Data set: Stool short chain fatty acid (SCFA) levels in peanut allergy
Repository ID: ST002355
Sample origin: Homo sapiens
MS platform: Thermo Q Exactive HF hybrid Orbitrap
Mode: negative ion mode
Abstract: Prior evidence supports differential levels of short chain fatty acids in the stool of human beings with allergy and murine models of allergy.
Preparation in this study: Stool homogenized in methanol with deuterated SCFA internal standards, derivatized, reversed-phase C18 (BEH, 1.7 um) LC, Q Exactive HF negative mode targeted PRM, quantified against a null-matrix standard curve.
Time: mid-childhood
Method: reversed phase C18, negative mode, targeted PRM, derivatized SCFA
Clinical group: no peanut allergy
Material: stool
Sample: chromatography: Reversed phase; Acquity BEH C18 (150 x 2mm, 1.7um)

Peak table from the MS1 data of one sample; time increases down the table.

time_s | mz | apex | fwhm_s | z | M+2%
321 | 207.975 | 7.4e3 | 7 | - | -
321 | 274.960 | 6.3e3 | 3 | - | -
322 | 331.108 | 1.4e4 | 4 | - | -
322 | 227.128 | 1.1e4 | 3 | - | -
322 | 241.108 | 8.1e3 | 4 | - | -
322 | 213.037 | 7.2e3 | 7 | - | -
322 | 312.935 | 6.9e3 | 3 | - | -
322 | 213.872 | 8.3e3 | 5 | - | -
322 | 259.909 | 6.9e3 | 5 | - | -
322 | 426.848 | 6.7e3 | 4 | - | -
322 | 179.034 | 6.2e3 | 6 | - | -
322 | 231.871 | 6.1e3 | 1 | - | -
322 | 265.094 | 1.8e4 | 3 | - | -
322 | 198.922 | 7.5e3 | 9 | - | -
322 | 424.911 | 6.5e3 | 6 | - | -
322 | 187.060 | 9.2e3 | 31 | - | -
322 | 187.941 | 8.3e3 | 12 | - | -
322 | 469.912 | 6.6e3 | 1 | - | -
322 | 282.880 | 6.1e3 | 2 | - | -
322 | 430.928 | 5.7e3 | 2 | - | -
323 | 168.948 | 8.0e3 | 4 | - | -
323 | 172.829 | 7.2e3 | 14 | - | -
323 | 284.915 | 6.9e3 | 17 | - | -
323 | 198.884 | 6.5e3 | 5 | - | -
323 | 312.875 | 6.5e3 | 3 | - | -
323 | 284.906 | 6.1e3 | 4 | - | -
323 | 191.930 | 6.1e3 | 3 | - | -
323 | 308.911 | 7.0e3 | 4 | - | -
323 | 218.895 | 6.0e3 | 2 | - | -
323 | 151.039 | 7.0e3 | 3 | - | -
323 | 168.835 | 8.0e3 | 16 | - | -
324 | 289.890 | 6.8e3 | 16 | - | -
324 | 273.134 | 6.7e3 | 4 | - | -
324 | 173.044 | 6.3e3 | 8 | - | -
324 | 321.942 | 6.1e3 | 7 | - | -
324 | 184.889 | 5.8e3 | 2 | - | -
324 | 313.880 | 8.3e3 | 13 | - | -
324 | 368.919 | 7.6e3 | 2 | - | -
324 | 261.850 | 6.7e3 | 3 | - | -
324 | 375.843 | 6.6e3 | 7 | - | -
